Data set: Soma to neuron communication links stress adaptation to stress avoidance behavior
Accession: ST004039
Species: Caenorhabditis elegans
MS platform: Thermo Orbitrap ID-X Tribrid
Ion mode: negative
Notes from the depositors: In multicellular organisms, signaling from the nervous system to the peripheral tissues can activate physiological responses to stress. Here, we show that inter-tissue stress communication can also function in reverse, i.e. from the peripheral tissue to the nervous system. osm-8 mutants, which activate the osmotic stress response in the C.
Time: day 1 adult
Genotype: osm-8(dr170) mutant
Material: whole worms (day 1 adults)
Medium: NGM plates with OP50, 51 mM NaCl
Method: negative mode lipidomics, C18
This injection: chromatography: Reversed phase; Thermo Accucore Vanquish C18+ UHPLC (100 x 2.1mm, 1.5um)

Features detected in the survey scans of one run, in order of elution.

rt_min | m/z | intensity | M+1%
15.25 | 309.2797 | 4.3e4 | -
15.25 | 332.1794 | 3.8e4 | -
15.25 | 469.2439 | 3.8e4 | -
15.28 | 850.6283 | 9.6e4 | 49
15.28 | 806.5909 | 8.1e4 | -
15.28 | 1488.1003 | 7.6e4 | 55
15.28 | 419.2645 | 7.4e4 | -
15.28 | 427.3060 | 7.1e4 | -
15.28 | 441.3218 | 6.7e4 | -
15.28 | 415.2697 | 6.5e4 | -
15.28 | 519.3170 | 6.1e4 | -
15.28 | 353.1965 | 6.0e4 | -
15.28 | 385.2955 | 5.9e4 | -
15.28 | 507.2807 | 5.3e4 | -
15.28 | 577.2861 | 5.0e4 | -
15.28 | 499.2907 | 4.4e4 | -
15.28 | 457.3166 | 4.3e4 | -
15.28 | 547.2389 | 4.0e4 | -
15.28 | 483.3686 | 3.8e4 | -
15.28 | 315.2539 | 3.7e4 | -
15.28 | 401.2904 | 3.5e4 | -
15.28 | 439.3060 | 3.4e4 | -
15.30 | 770.6130 | 2.0e5 | 48
15.30 | 820.6064 | 1.7e5 | 57
15.30 | 489.2699 | 1.5e5 | -
15.30 | 833.6097 | 1.3e5 | -
15.30 | 429.1762 | 9.6e4 | -
15.30 | 371.2798 | 7.7e4 | -
15.30 | 515.2859 | 7.6e4 | -
15.30 | 531.2443 | 6.4e4 | -
15.30 | 589.3224 | 6.0e4 | -
15.30 | 587.3069 | 5.5e4 | -
15.30 | 513.3063 | 5.4e4 | -
15.30 | 543.2807 | 5.2e4 | -
15.30 | 445.2802 | 5.1e4 | -
15.30 | 420.2316 | 5.0e4 | -
15.30 | 815.5439 | 4.9e4 | -
15.30 | 404.2002 | 4.9e4 | -
15.30 | 339.2172 | 4.8e4 | -
15.30 | 367.2485 | 4.7e4 | -
